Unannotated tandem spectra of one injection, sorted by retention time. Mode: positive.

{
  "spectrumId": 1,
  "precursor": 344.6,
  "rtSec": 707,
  "mz": [344.7,109.2,203.3,125.2,277.5,95.2,97.2,81.2,267.4,107.2],
  "intensity": [100.0,58.5,47.1,40.1,38.5,29.2,27.4,23.4,22.0,21.0]
}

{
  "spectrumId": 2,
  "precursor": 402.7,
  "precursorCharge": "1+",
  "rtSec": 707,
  "mz": [227.4,241.4,167.3,191.3,153.2,109.2,387.6,355.6,69.1,269.4],
  "intensity": [100.0,57.0,33.2,32.0,31.1,28.5,23.8,22.4,22.2,21.9]
}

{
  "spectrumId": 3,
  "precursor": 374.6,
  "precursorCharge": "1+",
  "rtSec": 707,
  "mz": [307.5,275.4,343.6,325.5,95.2,307.5,247.4,81.2,308.5,135.2],
  "intensity": [100.0,52.1,41.8,36.8,20.8,20.5,20.2,19.5,19.0,19.0]
}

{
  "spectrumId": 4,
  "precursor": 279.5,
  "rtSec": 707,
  "mz": [279.4,219.3,247.4,279.5,95.2,279.5,81.2,109.2,201.2,201.4],
  "intensity": [100.0,40.7,23.7,21.2,16.3,15.3,12.6,12.6,12.5,11.5]
}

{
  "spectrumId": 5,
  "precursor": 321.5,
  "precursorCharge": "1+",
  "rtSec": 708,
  "mz": [321.5,289.5,163.3,139.2,271.4,303.5,167.2,109.2,173.5,149.3],
  "intensity": [100.0,84.6,82.3,79.0,48.2,46.7,41.5,40.3,40.0,36.6]
}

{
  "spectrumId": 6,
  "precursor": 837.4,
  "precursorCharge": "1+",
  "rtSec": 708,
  "mz": [313.6,173.5,337.6,314.6,576.1,577.1,539.8,338.6,95.2,173.5],
  "intensity": [100.0,36.6,36.0,31.9,27.0,21.3,16.9,10.2,9.4,8.1]
}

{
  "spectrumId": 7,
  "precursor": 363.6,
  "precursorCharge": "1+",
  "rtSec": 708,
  "mz": [299.6,363.6,217.4,363.7,235.4,95.2,69.1,97.2,109.2,81.2],
  "intensity": [100.0,75.2,70.8,69.7,66.9,53.8,49.7,49.6,46.0,39.6]
}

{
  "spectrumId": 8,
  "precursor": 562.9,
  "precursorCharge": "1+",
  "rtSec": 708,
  "mz": [562.9,280.4,188.2,281.4,248.3,220.3,513.8,530.8,545.9,136.2],
  "intensity": [100.0,75.0,17.1,10.0,9.6,9.4,8.0,7.9,7.6,7.5]
}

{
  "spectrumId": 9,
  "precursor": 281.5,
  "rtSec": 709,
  "mz": [137.2,249.4,281.5,151.3,249.4,267.4,95.2,81.2,107.2,109.2],
  "intensity": [100.0,96.1,79.8,78.1,56.0,36.6,34.6,32.0,29.9,28.9]
}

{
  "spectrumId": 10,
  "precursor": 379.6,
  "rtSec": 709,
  "mz": [379.6,379.6,224.4,206.4,95.2,232.3,178.3,250.3,107.2,81.2],
  "intensity": [100.0,34.5,17.4,16.4,14.7,13.6,10.7,10.4,10.3,9.9]
}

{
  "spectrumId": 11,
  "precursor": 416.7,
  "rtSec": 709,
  "mz": [289.5,367.6,335.6,203.3,331.6,111.2,179.3,367.6,95.2,109.2],
  "intensity": [100.0,81.1,80.3,62.2,61.1,59.0,49.3,43.7,42.1,41.0]
}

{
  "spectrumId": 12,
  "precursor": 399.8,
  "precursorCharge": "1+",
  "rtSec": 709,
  "mz": [296.6,297.6,359.6],
  "intensity": [100.0,15.9,11.9]
}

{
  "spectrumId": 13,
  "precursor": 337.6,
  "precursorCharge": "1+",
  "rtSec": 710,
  "mz": [273.5,119.2,161.3,305.5,245.4,274.5,133.2,255.4,105.2],
  "intensity": [100.0,22.4,16.3,16.2,14.5,12.7,9.5,4.6,4.2]
}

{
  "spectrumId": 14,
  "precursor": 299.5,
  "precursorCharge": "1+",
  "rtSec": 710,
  "mz": [221.4,267.5,249.4,69.1,203.4,151.3,109.2,285.5,137.2,111.2],
  "intensity": [100.0,73.0,60.7,48.6,48.1,32.0,26.8,24.8,24.7,23.6]
}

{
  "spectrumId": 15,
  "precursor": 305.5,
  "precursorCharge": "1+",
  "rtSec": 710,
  "mz": [273.5,119.2,305.5,161.3,245.4,305.6,133.2,274.5,305.5,255.4],
  "intensity": [100.0,41.0,23.3,23.2,19.7,15.4,13.6,9.0,6.9,6.7]
}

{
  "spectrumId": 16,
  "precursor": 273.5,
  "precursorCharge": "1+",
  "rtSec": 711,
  "mz": [273.5,119.2,161.3,173.5,245.4,133.2,273.4,143.2,145.2,171.3],
  "intensity": [100.0,64.0,27.3,18.5,17.2,17.0,15.8,15.5,13.5,11.9]
}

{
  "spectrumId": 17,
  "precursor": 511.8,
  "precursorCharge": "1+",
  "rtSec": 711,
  "mz": [109.2,511.8,511.7,327.5,89.1,133.2,107.2,95.1,95.2,463.7],
  "intensity": [100.0,48.7,43.2,39.5,37.0,33.8,33.3,27.3,27.2,27.0]
}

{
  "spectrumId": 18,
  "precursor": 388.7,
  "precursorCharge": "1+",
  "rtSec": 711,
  "mz": [289.5,321.5,279.5,247.4,290.5,307.5,322.5,339.6,353.6,261.4],
  "intensity": [100.0,59.9,28.5,19.8,18.5,15.4,13.3,10.9,10.1,9.7]
}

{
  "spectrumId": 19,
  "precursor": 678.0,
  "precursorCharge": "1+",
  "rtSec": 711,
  "mz": [678.0,515.8,516.8,678.2,483.9],
  "intensity": [100.0,13.1,3.8,0.6,0.5]
}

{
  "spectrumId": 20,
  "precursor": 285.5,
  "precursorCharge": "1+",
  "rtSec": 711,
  "mz": [271.5,235.4,189.4,253.4,69.1,221.4,133.2,207.4,95.2,109.2],
  "intensity": [100.0,61.9,51.6,48.2,41.7,36.5,36.3,32.7,30.9,29.1]
}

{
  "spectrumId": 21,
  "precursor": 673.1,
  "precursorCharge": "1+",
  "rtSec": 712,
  "mz": [313.6,331.6,239.5,314.6,332.6,85.1,95.2,145.2,109.2,163.2],
  "intensity": [100.0,55.5,22.6,21.8,13.3,7.6,7.5,6.1,6.1,6.0]
}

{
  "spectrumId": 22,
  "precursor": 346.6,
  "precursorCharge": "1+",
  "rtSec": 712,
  "mz": [251.4,219.4,201.4,95.2,81.2,109.2,297.5,265.4,135.3,121.2],
  "intensity": [100.0,75.6,71.3,27.2,25.0,22.8,22.2,21.8,21.5,18.9]
}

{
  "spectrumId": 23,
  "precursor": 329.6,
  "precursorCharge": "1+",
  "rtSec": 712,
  "mz": [201.4,251.4,219.4,81.2,95.2,109.2,135.3,121.2,67.1,265.4],
  "intensity": [100.0,84.1,83.6,75.0,70.3,56.7,42.8,42.0,30.2,24.7]
}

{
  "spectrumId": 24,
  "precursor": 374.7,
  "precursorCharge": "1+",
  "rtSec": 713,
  "mz": [307.5,203.3,293.5,325.6,95.2,289.5,125.2,339.6,293.5,85.1],
  "intensity": [100.0,76.5,64.2,62.5,44.1,42.4,41.2,36.6,36.3,36.0]
}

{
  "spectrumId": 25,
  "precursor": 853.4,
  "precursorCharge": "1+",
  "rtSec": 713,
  "mz": [593.1,592.1,313.6,183.3,353.6,173.5,251.5,354.6,314.6,169.3],
  "intensity": [100.0,78.1,49.0,28.3,21.6,18.3,18.0,14.7,13.8,9.2]
}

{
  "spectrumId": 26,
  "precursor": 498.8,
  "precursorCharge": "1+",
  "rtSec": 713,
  "mz": [283.5,109.2,89.1,121.2,133.2,133.2,498.9,81.2,107.2,135.2],
  "intensity": [100.0,99.7,89.6,87.9,81.2,69.2,65.7,58.2,56.9,55.5]
}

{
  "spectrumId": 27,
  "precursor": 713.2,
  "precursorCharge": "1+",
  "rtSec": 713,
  "mz": [713.2,120.2,402.7,430.7,95.2,173.5,81.2,279.5,251.4,135.3],
  "intensity": [100.0,28.6,9.7,7.0,6.6,6.4,5.9,5.0,4.7,4.7]
}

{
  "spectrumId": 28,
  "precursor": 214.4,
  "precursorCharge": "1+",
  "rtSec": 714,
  "mz": [214.4,130.3,158.3,57.1,214.5,102.2,132.1,150.1,84.2,109.2],
  "intensity": [100.0,27.6,17.9,16.2,15.5,9.2,5.9,5.9,4.1,3.7]
}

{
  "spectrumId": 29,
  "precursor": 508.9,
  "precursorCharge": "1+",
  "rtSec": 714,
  "mz": [237.5,311.6,329.6,219.4,312.6,330.6,121.2,238.5,135.3,255.5],
  "intensity": [100.0,87.7,75.3,50.7,24.0,22.0,21.7,20.9,18.9,16.4]
}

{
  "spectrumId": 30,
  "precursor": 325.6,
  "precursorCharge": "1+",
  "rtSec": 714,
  "mz": [275.5,125.2,85.1,293.5,97.2,81.2,191.3,107.2,121.2,173.3],
  "intensity": [100.0,49.0,36.2,35.3,33.9,31.3,26.9,26.7,23.8,23.0]
}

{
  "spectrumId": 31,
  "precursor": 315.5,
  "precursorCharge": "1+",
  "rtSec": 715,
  "mz": [269.4,195.4,251.4,111.2,223.4,95.2,270.4,177.3,81.2,121.2],
  "intensity": [100.0,32.8,24.6,22.8,13.0,10.1,9.1,7.1,7.1,6.6]
}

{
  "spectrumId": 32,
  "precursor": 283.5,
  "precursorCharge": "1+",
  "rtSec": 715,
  "mz": [251.4,195.4,111.2,269.4,195.3,223.4,95.2,81.2,121.2,177.3],
  "intensity": [100.0,69.3,58.7,51.2,41.7,32.2,29.2,19.7,18.4,18.0]
}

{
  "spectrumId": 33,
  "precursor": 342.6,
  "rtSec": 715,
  "mz": [69.1,83.2,97.2,111.2,275.5,71.2,293.5,311.5,85.2,112.2],
  "intensity": [100.0,92.7,84.4,67.0,63.8,60.9,46.1,36.2,32.7,32.3]
}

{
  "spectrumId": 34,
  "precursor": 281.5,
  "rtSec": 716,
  "mz": [249.4,281.5,165.3,221.4,95.2,81.2,207.3,85.2,69.1,113.2],
  "intensity": [100.0,69.0,35.6,34.7,27.3,21.0,21.0,19.2,18.7,18.5]
}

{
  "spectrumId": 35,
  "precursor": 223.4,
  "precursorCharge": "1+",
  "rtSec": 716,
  "mz": [114.1,142.1,160.1,183.2,155.1,132.1,98.1,223.4,57.0,93.2],
  "intensity": [100.0,48.5,19.6,17.6,16.8,12.8,11.1,8.6,8.1,6.8]
}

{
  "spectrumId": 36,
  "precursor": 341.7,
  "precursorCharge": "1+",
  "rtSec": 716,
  "mz": [69.1,83.2,97.2,111.2,71.2,85.2,125.3,63.1,275.5,81.2],
  "intensity": [100.0,86.1,78.0,69.7,57.5,33.8,19.4,11.7,9.8,9.4]
}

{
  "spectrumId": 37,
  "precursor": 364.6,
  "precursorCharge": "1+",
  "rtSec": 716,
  "mz": [229.4,230.4,259.4,125.2,97.2,315.5,333.5,109.2,107.2,203.3],
  "intensity": [100.0,14.1,10.6,10.2,7.8,5.5,5.2,4.5,4.4,4.3]
}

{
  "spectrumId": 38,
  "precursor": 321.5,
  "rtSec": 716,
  "mz": [321.5,289.5,261.4,303.5,109.2,95.2,321.6,121.2,139.2,271.4],
  "intensity": [100.0,66.5,35.0,25.4,24.5,23.6,23.0,20.3,19.5,18.1]
}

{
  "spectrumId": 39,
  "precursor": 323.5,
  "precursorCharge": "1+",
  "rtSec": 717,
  "mz": [291.5,273.5,221.4,81.2,111.2,181.3,163.3,227.4,191.3,323.5],
  "intensity": [100.0,45.4,43.5,30.4,30.2,28.8,26.0,23.8,22.2,20.7]
}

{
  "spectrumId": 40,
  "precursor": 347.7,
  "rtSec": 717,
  "mz": [252.5,69.1,83.2,97.2,111.2,202.4,220.4,71.2,298.5,95.2],
  "intensity": [100.0,76.0,66.3,55.5,47.9,47.9,41.3,39.7,30.0,26.9]
}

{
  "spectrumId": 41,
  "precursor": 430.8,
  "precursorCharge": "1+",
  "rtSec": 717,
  "mz": [311.6,430.8,312.6,81.2,95.2,109.2,345.6,413.6,135.3,107.2],
  "intensity": [100.0,41.1,14.1,6.9,6.0,5.6,4.8,4.6,4.5,4.2]
}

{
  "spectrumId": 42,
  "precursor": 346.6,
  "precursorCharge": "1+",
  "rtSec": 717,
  "mz": [251.4,201.4,219.4,297.5,95.2,135.3,121.2,81.2,265.4,109.2],
  "intensity": [100.0,46.9,41.2,29.3,28.0,23.0,21.2,21.1,18.3,17.6]
}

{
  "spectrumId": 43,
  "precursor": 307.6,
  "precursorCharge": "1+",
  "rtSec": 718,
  "mz": [95.2,69.1,109.2,307.5,81.2,83.2,275.5,71.2,123.2,163.3],
  "intensity": [100.0,85.1,82.6,72.3,71.0,61.6,58.6,58.2,53.7,51.7]
}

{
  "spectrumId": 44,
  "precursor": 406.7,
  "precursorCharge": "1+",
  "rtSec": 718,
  "mz": [155.3,157.3,179.3,125.2,173.3,211.3,133.2,187.3,233.4,243.4],
  "intensity": [100.0,93.4,89.7,83.6,81.6,78.4,62.5,58.0,55.2,49.7]
}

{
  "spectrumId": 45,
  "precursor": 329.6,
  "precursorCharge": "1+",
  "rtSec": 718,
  "mz": [281.5,251.4,95.2,201.4,81.2,219.4,135.3,121.2,67.1,253.5],
  "intensity": [100.0,75.8,64.0,60.9,55.4,53.0,45.7,39.3,38.8,38.4]
}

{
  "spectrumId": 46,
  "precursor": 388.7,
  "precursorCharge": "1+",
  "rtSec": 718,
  "mz": [129.2,101.2,388.7,357.5,81.2,329.5,137.2,109.2,95.2,357.6],
  "intensity": [100.0,73.2,73.0,67.8,44.9,44.1,42.4,39.6,38.6,37.7]
}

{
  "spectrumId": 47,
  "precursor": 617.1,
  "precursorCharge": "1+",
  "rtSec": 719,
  "mz": [89.1,133.2,617.1,600.0,616.9,177.3,173.5,85.2,229.4,121.2],
  "intensity": [100.0,69.1,64.8,47.7,22.4,21.9,19.1,16.3,15.8,15.4]
}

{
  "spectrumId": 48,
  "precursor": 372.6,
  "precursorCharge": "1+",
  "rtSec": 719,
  "mz": [305.5,323.5,203.3,217.4,83.2,139.2,372.7,135.3,95.2,121.2],
  "intensity": [100.0,74.2,55.1,54.3,50.5,49.9,47.6,43.1,37.0,35.1]
}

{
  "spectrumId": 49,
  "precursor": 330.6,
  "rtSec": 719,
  "mz": [281.5,253.5,282.5,95.2,121.2,83.2,263.5,109.2,81.2,189.3],
  "intensity": [100.0,38.3,13.0,12.6,10.8,10.7,10.6,9.8,9.6,9.3]
}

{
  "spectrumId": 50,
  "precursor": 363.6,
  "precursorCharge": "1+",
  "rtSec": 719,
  "mz": [363.6,299.6,235.4,97.2,217.4,83.2,95.2,189.3,190.3,81.2],
  "intensity": [100.0,95.8,86.7,84.5,79.6,61.7,59.1,59.0,56.5,54.7]
}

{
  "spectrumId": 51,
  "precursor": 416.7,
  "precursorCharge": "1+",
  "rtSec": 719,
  "mz": [335.6,289.5,367.6,317.5,416.8,336.6,349.6,135.3,193.3,121.2],
  "intensity": [100.0,49.7,42.5,27.3,24.6,19.7,17.7,11.8,10.9,10.6]
}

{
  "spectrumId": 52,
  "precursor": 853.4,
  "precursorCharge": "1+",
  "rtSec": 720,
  "mz": [593.1,592.1,313.6,183.3,353.6,251.5,314.6,354.6,169.3,279.5],
  "intensity": [100.0,82.1,58.2,31.0,27.5,22.3,12.0,9.8,9.3,8.8]
}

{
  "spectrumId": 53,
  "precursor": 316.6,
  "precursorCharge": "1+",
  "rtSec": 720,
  "mz": [249.4,267.5,285.5,221.4,316.6,203.4,250.4,231.4,299.5,281.5],
  "intensity": [100.0,28.0,21.8,15.1,11.6,11.1,10.3,9.7,9.6,7.6]
}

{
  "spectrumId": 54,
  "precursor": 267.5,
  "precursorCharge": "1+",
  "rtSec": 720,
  "mz": [249.4,267.5,95.2,221.4,151.3,109.2,81.2,203.4,93.2,67.1],
  "intensity": [100.0,22.9,13.1,12.1,10.2,9.4,9.1,7.4,7.0,6.5]
}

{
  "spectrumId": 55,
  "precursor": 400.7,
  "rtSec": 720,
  "mz": [333.6,311.6,226.4,305.6,351.6,400.7,109.2,95.2,83.2,107.2],
  "intensity": [100.0,98.9,77.9,67.4,51.2,49.5,46.5,46.3,38.0,36.8]
}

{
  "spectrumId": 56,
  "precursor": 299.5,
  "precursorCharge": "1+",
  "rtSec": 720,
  "mz": [249.4,267.5,221.4,203.4,231.4,285.5,147.3,213.4,250.4,95.2],
  "intensity": [100.0,25.2,16.1,14.5,11.2,8.2,6.4,6.4,6.3,5.6]
}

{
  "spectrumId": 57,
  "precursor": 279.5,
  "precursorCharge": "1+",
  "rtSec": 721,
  "mz": [247.4,145.2,201.4,159.3,279.4,191.3,219.4,219.3,205.3,279.5],
  "intensity": [100.0,22.7,22.4,19.7,19.1,14.2,8.7,7.6,7.2,5.8]
}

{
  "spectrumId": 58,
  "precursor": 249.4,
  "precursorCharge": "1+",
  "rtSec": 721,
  "mz": [249.4,203.4,221.4,81.2,231.4,133.2,213.4,95.2,147.3,109.2],
  "intensity": [100.0,31.7,28.3,26.9,25.1,23.8,20.5,20.1,19.3,18.9]
}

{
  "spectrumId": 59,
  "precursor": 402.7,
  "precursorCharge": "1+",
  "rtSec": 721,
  "mz": [321.5,293.5,303.5,335.6,275.5,353.6,322.5,265.5,371.6,294.5],
  "intensity": [100.0,49.3,43.1,35.5,19.7,18.2,18.0,11.0,9.5,7.9]
}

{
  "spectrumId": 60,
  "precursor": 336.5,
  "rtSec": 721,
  "mz": [336.6,304.5,95.2,113.2,287.5,319.5,301.5,227.4,286.5,245.4],
  "intensity": [100.0,96.6,84.2,79.0,59.4,34.6,32.9,31.3,27.2,24.9]
}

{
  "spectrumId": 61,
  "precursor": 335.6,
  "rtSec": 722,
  "mz": [304.5,335.6,89.1,195.3,303.5,286.5,133.2,317.5,95.2,71.2],
  "intensity": [100.0,82.3,59.6,47.9,43.3,25.9,25.3,23.5,21.3,17.1]
}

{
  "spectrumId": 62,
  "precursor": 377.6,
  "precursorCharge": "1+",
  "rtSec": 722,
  "mz": [377.6,377.7,263.5,69.1,95.2,97.2,245.5,83.2,81.2,71.2],
  "intensity": [100.0,85.2,62.1,58.6,58.0,55.3,53.9,52.6,51.5,51.3]
}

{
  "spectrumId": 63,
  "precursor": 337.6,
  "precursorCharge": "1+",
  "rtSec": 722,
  "mz": [95.2,113.2,287.5,319.5,301.5,227.4,305.5,139.2,241.4,337.6],
  "intensity": [100.0,98.7,78.4,53.9,35.3,34.6,32.2,31.6,29.4,28.2]
}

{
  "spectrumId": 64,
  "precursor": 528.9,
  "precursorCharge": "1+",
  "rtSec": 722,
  "mz": [89.1,133.2,511.9,528.9,177.3,254.4,512.9,85.2,71.2,528.8],
  "intensity": [100.0,76.7,62.2,32.0,29.4,23.0,22.9,22.7,22.4,19.1]
}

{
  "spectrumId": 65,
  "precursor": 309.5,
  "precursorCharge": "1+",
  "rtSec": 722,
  "mz": [277.5,249.4,221.4,203.4,278.5,59.1,69.1,277.5,95.2,309.5],
  "intensity": [100.0,46.3,25.4,11.7,10.7,10.3,8.7,8.6,7.9,7.8]
}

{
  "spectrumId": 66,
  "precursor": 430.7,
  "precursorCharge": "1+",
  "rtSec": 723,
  "mz": [381.6,317.6,349.6,95.2,303.5,363.6,311.6,335.6,109.2,81.2],
  "intensity": [100.0,73.1,61.8,61.1,59.4,58.4,49.0,46.3,43.3,41.0]
}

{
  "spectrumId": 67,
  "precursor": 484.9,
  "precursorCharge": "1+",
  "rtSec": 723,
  "mz": [89.1,467.8,133.2,468.8,85.2,173.5,327.5,71.2,177.3,484.9],
  "intensity": [100.0,73.0,60.9,28.1,24.9,20.5,19.9,19.9,19.9,13.2]
}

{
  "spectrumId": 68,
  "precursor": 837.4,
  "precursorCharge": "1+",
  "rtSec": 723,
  "mz": [313.6,314.6,337.6,173.5,577.1,576.1,539.8,338.6,263.5,109.2],
  "intensity": [100.0,33.1,29.5,24.7,22.7,20.1,15.6,13.5,11.5,9.7]
}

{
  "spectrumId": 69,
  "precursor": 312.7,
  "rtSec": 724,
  "mz": [312.7,263.5,281.5,95.2,235.4,217.4,109.2,295.5,245.4,81.2],
  "intensity": [100.0,41.1,21.1,7.8,7.4,7.3,7.2,7.2,7.0,6.1]
}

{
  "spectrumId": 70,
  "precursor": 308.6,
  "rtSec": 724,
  "mz": [277.5,151.2,89.1,249.4,221.4,71.2,59.1,85.2,133.2,93.2],
  "intensity": [100.0,91.6,63.1,60.8,27.0,24.3,18.1,16.7,15.2,14.0]
}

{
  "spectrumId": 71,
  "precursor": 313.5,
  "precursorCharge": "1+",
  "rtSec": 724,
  "mz": [263.5,281.5,313.7,95.2,217.4,235.4,295.5,253.5,109.2,245.4],
  "intensity": [100.0,64.4,48.8,20.6,19.0,16.5,16.4,15.7,15.6,15.1]
}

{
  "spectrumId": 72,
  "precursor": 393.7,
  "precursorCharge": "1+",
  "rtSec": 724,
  "mz": [393.7,393.6,119.2,195.3,173.5,95.2,107.2,109.2,361.6,81.2],
  "intensity": [100.0,49.0,27.2,15.7,14.2,12.5,9.8,9.3,8.3,8.3]
}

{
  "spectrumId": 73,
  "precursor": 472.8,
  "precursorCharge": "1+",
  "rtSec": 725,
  "mz": [164.3,95.2,457.7,133.2,121.2,107.2,109.2,443.7,81.2,457.7],
  "intensity": [100.0,56.1,56.0,53.7,51.3,50.5,47.7,47.6,42.0,39.0]
}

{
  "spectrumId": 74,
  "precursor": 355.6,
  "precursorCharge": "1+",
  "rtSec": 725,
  "mz": [199.3,109.2,255.4,83.2,355.6,99.1,95.2,299.5,151.3,101.2],
  "intensity": [100.0,39.4,35.9,23.9,23.2,19.2,17.5,17.5,15.8,14.6]
}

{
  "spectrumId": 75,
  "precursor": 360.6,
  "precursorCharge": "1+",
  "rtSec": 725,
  "mz": [109.2,265.5,311.5,95.2,123.2,173.3,187.3,81.2,83.2,233.4],
  "intensity": [100.0,56.5,51.0,34.4,29.6,27.2,22.3,21.8,15.8,15.7]
}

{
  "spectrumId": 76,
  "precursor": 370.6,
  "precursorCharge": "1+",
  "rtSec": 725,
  "mz": [370.6,95.2,109.2,321.5,121.2,328.6,289.5,107.2,81.2,303.5],
  "intensity": [100.0,35.2,20.3,19.7,17.3,16.8,15.7,15.5,15.3,14.9]
}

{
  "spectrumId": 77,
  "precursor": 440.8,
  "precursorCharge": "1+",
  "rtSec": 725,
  "mz": [423.8,89.1,133.2,85.2,283.5,174.2,71.2,177.3,173.5,424.8],
  "intensity": [100.0,99.3,64.6,30.5,26.4,24.3,24.1,21.4,20.3,17.5]
}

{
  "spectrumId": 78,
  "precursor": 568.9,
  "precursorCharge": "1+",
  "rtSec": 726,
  "mz": [173.5,568.9,107.2,121.2,147.3,149.2,109.2,95.2,93.2,133.2],
  "intensity": [100.0,88.3,50.0,45.4,44.4,43.9,42.7,41.2,36.6,36.2]
}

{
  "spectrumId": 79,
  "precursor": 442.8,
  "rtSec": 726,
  "mz": [442.9,199.4,270.5,95.2,133.2,442.7,109.2,171.3,121.2,179.3],
  "intensity": [100.0,54.9,33.9,29.9,26.5,24.6,24.1,23.2,23.1,21.9]
}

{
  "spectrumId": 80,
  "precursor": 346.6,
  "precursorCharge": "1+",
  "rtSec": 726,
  "mz": [283.5,265.4,297.5,195.4,284.5,237.4,331.5,174.3,247.4,269.5],
  "intensity": [100.0,34.2,23.5,23.1,13.7,12.1,11.6,7.8,7.0,5.2]
}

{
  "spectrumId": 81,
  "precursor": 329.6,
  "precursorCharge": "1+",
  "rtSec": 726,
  "mz": [283.5,265.4,281.5,195.4,237.4,95.2,247.4,81.2,135.3,263.5],
  "intensity": [100.0,78.3,44.5,42.0,20.2,18.7,17.1,13.4,13.1,12.4]
}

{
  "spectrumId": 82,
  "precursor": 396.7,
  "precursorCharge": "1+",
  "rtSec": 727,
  "mz": [89.1,379.7,133.2,239.4,85.2,71.2,380.7,169.3,229.4,177.3],
  "intensity": [100.0,89.5,54.2,31.7,28.4,23.8,20.8,12.0,11.2,11.2]
}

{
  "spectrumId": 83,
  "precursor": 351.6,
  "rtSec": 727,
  "mz": [351.6,89.1,335.6,195.3,133.2,71.2,351.6,85.2,319.5,95.2],
  "intensity": [100.0,98.9,86.7,42.9,37.1,24.0,22.1,19.9,18.3,12.3]
}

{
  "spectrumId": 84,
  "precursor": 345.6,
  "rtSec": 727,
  "mz": [283.5,265.4,111.2,297.5,331.5,115.2,143.2,195.4,129.2,237.4],
  "intensity": [100.0,70.3,42.3,40.2,29.3,25.4,23.8,22.0,21.0,20.1]
}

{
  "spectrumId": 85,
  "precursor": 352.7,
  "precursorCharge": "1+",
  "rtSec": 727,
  "mz": [89.1,335.6,195.3,133.2,85.2,71.2,336.6,177.3,130.2,229.4],
  "intensity": [100.0,85.2,50.7,41.1,26.5,25.8,19.0,11.1,9.6,7.2]
}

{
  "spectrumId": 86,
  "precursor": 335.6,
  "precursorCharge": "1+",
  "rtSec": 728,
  "mz": [89.1,133.2,195.3,85.2,335.6,71.2,335.6,303.5,151.2,177.3],
  "intensity": [100.0,36.8,31.2,28.4,28.2,27.9,11.5,9.5,8.0,7.1]
}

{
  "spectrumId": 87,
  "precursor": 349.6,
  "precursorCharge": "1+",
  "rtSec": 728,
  "mz": [349.6,109.2,161.3,133.2,225.3,189.3,275.4,123.2,273.5,151.3],
  "intensity": [100.0,83.7,49.0,45.1,38.1,35.6,32.2,31.4,30.0,29.4]
}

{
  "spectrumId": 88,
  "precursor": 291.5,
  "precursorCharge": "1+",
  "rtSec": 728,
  "mz": [89.1,151.2,57.1,71.2,85.2,133.2,130.2,107.2],
  "intensity": [100.0,39.3,38.9,33.1,27.9,20.3,9.1,4.3]
}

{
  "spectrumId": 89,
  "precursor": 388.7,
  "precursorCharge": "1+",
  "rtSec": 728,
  "mz": [321.5,289.5,321.6,339.6,293.5,357.6,353.6,303.5,261.4,95.2],
  "intensity": [100.0,52.4,49.6,38.4,29.3,28.1,28.0,27.3,25.7,24.7]
}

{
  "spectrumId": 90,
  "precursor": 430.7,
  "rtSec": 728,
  "mz": [349.6,381.6,303.5,345.6,109.2,120.2,331.6,159.2,413.7,95.2],
  "intensity": [100.0,83.2,62.9,32.4,30.1,29.6,27.1,27.1,26.7,26.3]
}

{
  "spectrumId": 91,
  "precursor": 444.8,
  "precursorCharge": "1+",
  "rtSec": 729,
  "mz": [315.5,427.7,89.1,121.2,165.3,133.2,444.7,428.7,316.5,277.5],
  "intensity": [100.0,68.8,34.6,33.3,30.8,30.4,29.0,15.8,13.6,13.2]
}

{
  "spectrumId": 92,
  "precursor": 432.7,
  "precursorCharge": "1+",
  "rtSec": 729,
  "mz": [351.6,383.6,167.3,153.2,213.3,95.2,109.2,227.4,241.4,107.2],
  "intensity": [100.0,63.1,38.9,38.1,31.4,28.2,25.1,24.1,23.9,23.6]
}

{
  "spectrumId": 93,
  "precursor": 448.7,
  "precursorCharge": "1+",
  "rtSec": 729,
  "mz": [151.2,201.3,137.2,179.3,229.4,215.3,165.3,211.3,183.3,197.3],
  "intensity": [100.0,78.7,74.9,72.9,65.8,64.4,64.3,52.4,52.0,50.0]
}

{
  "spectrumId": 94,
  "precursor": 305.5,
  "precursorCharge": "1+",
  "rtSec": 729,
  "mz": [273.5,119.2,161.3,245.4,133.2,305.5,274.5,105.2,143.2,255.4],
  "intensity": [100.0,32.2,20.8,17.7,13.1,8.0,7.9,6.2,5.5,5.1]
}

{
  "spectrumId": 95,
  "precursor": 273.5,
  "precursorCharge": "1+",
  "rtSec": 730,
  "mz": [273.5,119.2,161.3,133.2,245.4,105.2,143.2,173.5,213.3,255.4],
  "intensity": [100.0,72.6,36.8,31.8,22.9,19.1,11.9,11.6,9.4,9.2]
}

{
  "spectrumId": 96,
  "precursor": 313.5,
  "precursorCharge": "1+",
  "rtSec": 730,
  "mz": [249.4,281.5,207.3,263.5,281.5,165.3,135.3,250.4,313.5,95.2],
  "intensity": [100.0,40.4,36.1,27.8,23.2,9.6,7.9,7.7,6.7,6.7]
}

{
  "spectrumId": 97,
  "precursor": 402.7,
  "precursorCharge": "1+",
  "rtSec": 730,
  "mz": [303.5,335.6,293.5,261.4,304.5,321.5,353.6,275.5,336.6,367.6],
  "intensity": [100.0,60.6,24.6,22.9,18.1,16.0,12.5,12.1,11.5,10.5]
}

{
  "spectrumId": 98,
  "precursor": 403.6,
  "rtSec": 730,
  "mz": [304.5,336.6,403.6,95.2,294.5,262.4,217.4,403.6,81.2,235.4],
  "intensity": [100.0,64.7,34.3,24.1,22.5,21.2,18.3,16.0,15.9,15.7]
}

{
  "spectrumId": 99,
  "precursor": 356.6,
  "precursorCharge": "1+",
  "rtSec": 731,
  "mz": [227.4,121.2,165.3,89.1,133.2,228.4,93.2,139.2,81.2,209.3],
  "intensity": [100.0,42.2,31.1,15.2,12.1,11.5,6.6,4.9,4.4,4.0]
}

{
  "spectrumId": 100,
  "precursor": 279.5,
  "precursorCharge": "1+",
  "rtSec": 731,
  "mz": [279.4,219.3,279.5,95.2,81.2,109.2,153.2,67.1,247.4,261.4],
  "intensity": [100.0,41.8,35.0,21.9,21.1,20.5,18.9,16.4,15.7,15.5]
}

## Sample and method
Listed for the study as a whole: Synechococcus, environmental samples
MS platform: Orbitrap ID-X
Run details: extract: PPL solid-phase extraction; method: Orbitrap ID-X, positive mode, MS2
Title: DOM Interlab-LCMS 2021 - lab13
Keywords: DOM, Interlab study
Repository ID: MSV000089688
